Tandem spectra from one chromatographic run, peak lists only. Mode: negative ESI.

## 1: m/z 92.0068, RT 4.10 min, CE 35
strong (>30%): 61.408 64.772 84.978

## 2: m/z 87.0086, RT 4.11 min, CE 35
strong (>30%): 70.099 76.021 77.069 87.008

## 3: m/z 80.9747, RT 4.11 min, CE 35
strong (>30%): 61.219 62.292 62.419 62.776 67.200

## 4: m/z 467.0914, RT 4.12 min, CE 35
strong (>30%): 64.011 99.108 128.035 226.808 275.087 311.068 399.247 432.776 452.095

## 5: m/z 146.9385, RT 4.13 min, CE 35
strong (>30%): 61.988

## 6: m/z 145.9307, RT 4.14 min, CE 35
strong (>30%): 61.988
medium (5-30%): 50.883 51.832 85.094 99.370 112.235 113.900 135.367

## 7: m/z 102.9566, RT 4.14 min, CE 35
strong (>30%): 51.912 61.096 72.365

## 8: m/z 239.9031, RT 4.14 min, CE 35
strong (>30%): 59.150 61.406 64.829 83.342 101.587 187.845

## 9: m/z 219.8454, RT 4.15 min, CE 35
strong (>30%): 51.057 85.115 129.867 192.168 201.806 219.845

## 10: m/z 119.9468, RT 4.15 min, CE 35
strong (>30%): 61.988
medium (5-30%): 55.664 60.702 86.488 97.953

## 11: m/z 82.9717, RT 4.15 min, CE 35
strong (>30%): 53.552 57.453 59.206 59.641 62.245 70.113 76.824

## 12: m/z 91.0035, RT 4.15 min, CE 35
strong (>30%): 58.006 63.569 73.966 84.292 87.576

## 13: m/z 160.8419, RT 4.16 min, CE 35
strong (>30%): 104.986 160.842
medium (5-30%): 68.040 156.858

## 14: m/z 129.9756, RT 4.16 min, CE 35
strong (>30%): 61.988

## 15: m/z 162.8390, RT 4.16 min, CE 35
strong (>30%): 162.839
medium (5-30%): 54.896 103.890 125.001 137.090

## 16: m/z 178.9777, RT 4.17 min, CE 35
strong (>30%): 90.998 134.988 173.543
medium (5-30%): 57.676 60.954 89.790 97.557 110.342 118.738 119.267

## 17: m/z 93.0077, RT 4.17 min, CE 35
strong (>30%): 71.934 72.110 80.132 82.743 85.741

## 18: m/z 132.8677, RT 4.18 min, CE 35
strong (>30%): 87.008 132.867
medium (5-30%): 50.344 53.927 61.303 64.528 81.350 119.249

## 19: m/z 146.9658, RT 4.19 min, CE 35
strong (>30%): 61.988

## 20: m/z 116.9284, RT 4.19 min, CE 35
strong (>30%): 99.926 116.928
medium (5-30%): 73.029
weak (<5%): 59.013

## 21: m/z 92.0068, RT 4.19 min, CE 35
strong (>30%): 52.980 67.542 90.421

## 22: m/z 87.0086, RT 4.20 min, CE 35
strong (>30%): 50.331 53.699 56.210 62.870 72.347 73.029 75.673 80.092

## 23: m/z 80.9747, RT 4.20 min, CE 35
strong (>30%): 52.473 54.532 60.975 62.322 62.346 71.002 75.879

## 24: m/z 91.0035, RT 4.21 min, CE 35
strong (>30%): 51.256 56.191 58.004 59.759 61.840 62.714 66.335 69.301 69.937 87.912 89.299

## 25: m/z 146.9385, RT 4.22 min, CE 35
strong (>30%): 61.988

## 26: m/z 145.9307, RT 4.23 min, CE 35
strong (>30%): 51.745 52.391 54.170 58.570 59.014 61.251 61.988 62.151 63.767 75.685 76.007

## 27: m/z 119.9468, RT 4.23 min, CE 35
strong (>30%): 61.988
medium (5-30%): 52.226 62.935 75.458 82.312 85.985

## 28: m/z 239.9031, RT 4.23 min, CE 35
strong (>30%): 54.909 57.265 82.445 92.998 97.131 128.692 131.765 138.268 163.297 173.554

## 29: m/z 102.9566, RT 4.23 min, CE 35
strong (>30%): 50.944 63.090 77.097 85.941

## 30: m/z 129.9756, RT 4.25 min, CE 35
strong (>30%): 61.988

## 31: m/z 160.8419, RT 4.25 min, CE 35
strong (>30%): 160.842
medium (5-30%): 99.969 100.882 102.988 104.986 121.064

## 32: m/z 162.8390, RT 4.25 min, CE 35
strong (>30%): 118.992 162.839
medium (5-30%): 79.889 101.912 121.104 138.071

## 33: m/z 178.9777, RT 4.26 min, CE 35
strong (>30%): 90.998 134.988
medium (5-30%): 52.056 61.994 90.924 142.922 149.056

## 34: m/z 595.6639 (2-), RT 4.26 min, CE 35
strong (>30%): 78.959 595.663
medium (5-30%): 96.969 111.020 158.925 272.957 323.028 384.984 402.995 442.195 603.264 788.332
weak (<5%): 88.040 176.936 207.077 305.018 460.203 586.657 587.159 604.267 810.803 868.298

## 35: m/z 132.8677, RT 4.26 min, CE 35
strong (>30%): 51.040 69.947 71.104 75.920 132.867

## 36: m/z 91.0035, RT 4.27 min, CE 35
strong (>30%): 54.839 60.399 60.585 63.824 69.284

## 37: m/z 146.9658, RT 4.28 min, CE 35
strong (>30%): 61.988

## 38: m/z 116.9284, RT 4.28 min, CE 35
strong (>30%): 99.926 116.928
medium (5-30%): 73.029
weak (<5%): 77.948 93.112

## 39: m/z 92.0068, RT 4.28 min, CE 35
strong (>30%): 57.406 62.417 71.109 76.225 87.961

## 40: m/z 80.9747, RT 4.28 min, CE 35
strong (>30%): 50.817 55.468 57.124 68.651

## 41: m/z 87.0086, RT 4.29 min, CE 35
strong (>30%): 56.245 56.475 57.606 58.920 60.629 62.083 66.321 75.361 78.207 83.124

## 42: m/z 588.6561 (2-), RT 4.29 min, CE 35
strong (>30%): 78.959 402.995 588.656
medium (5-30%): 51.832 58.711 61.388 65.705 72.629 111.020 112.985 121.959 134.614 151.710 158.925 165.574 237.282 264.923 391.848 414.585 454.789 617.219 774.318

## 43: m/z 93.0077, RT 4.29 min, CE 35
strong (>30%): 70.703 73.412 90.040

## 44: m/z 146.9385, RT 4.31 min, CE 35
strong (>30%): 61.988

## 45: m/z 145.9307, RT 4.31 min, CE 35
strong (>30%): 53.092 54.035 57.193 61.988 63.909 69.743 116.738

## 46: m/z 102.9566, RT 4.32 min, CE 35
strong (>30%): 51.231 58.372 59.014 62.916 67.007 67.227 80.128 89.827

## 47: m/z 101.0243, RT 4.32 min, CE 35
strong (>30%): 50.594 56.791 58.266 58.655 71.835 73.740 83.100 84.462

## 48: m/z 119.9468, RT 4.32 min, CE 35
strong (>30%): 61.988
medium (5-30%): 50.125 68.208 71.659 80.358 82.314 83.404 99.965 103.399

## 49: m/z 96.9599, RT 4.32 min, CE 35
strong (>30%): 78.959 79.957 96.960
medium (5-30%): 84.968

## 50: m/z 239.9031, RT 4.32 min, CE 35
strong (>30%): 56.369 77.041 80.333 138.185

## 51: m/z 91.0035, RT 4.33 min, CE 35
strong (>30%): 50.077 55.862 59.267 69.541 79.987

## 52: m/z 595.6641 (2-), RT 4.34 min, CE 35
strong (>30%): 78.959 595.664
medium (5-30%): 96.969 111.020 158.925 272.957 305.018 323.029 384.984 402.995 442.194 586.658 603.263 788.332
weak (<5%): 88.040 128.035 176.936 207.077 460.204 587.158 604.266 789.335

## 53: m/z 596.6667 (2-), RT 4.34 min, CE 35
strong (>30%): 78.959 158.925 402.995 596.666
medium (5-30%): 88.040 96.969 111.020 176.936 272.957 305.018 323.029 384.984 385.987 403.998 442.194 443.198 587.160 603.263 604.266 788.329 789.334
weak (<5%): 790.337

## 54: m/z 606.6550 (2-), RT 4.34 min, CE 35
strong (>30%): 78.959 402.995 606.654
medium (5-30%): 111.020 158.925 272.957 305.018 312.950 323.028 384.983 424.975 464.176 482.187 625.245 788.328 810.315
weak (<5%): 96.969 309.153 404.000 406.966 597.648 811.320

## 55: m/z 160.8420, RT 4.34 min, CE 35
strong (>30%): 160.842
medium (5-30%): 70.071 102.944 102.952 104.986

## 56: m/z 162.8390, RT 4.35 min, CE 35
strong (>30%): 162.839
medium (5-30%): 61.988 96.041 118.992

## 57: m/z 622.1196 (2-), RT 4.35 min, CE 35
strong (>30%): 78.959 111.020 402.995 413.908 456.913 564.587 600.123 600.625 622.119
medium (5-30%): 158.925 159.077 248.867 323.029 329.179 341.183 344.885 384.984 457.916 474.924 556.092 565.085 571.092

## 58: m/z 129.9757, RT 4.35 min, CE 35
strong (>30%): 61.988

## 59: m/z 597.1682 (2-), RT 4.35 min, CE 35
strong (>30%): 78.959 158.925 402.995 597.167
medium (5-30%): 96.969 111.020 128.035 176.936 272.957 305.017 323.029 384.983 385.986 403.998 405.000 442.195 587.663 603.262 604.264 605.266 789.335 790.336

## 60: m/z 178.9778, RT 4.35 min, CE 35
strong (>30%): 90.998 134.988
medium (5-30%): 157.153 178.977

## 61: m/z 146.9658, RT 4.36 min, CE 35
strong (>30%): 61.988

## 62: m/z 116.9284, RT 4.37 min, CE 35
strong (>30%): 99.926 116.928
medium (5-30%): 73.029
weak (<5%): 55.991 59.013 59.056 94.022

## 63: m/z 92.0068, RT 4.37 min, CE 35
strong (>30%): 66.413 85.160

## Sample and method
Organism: Vibrio cholerae
Acquired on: Thermo Fusion Orbitrap
Strain: N16961 background
Method: rp neg
Genotype: wild type
Material: bacterial cells
Run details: sample source: Bacterial origin
Project: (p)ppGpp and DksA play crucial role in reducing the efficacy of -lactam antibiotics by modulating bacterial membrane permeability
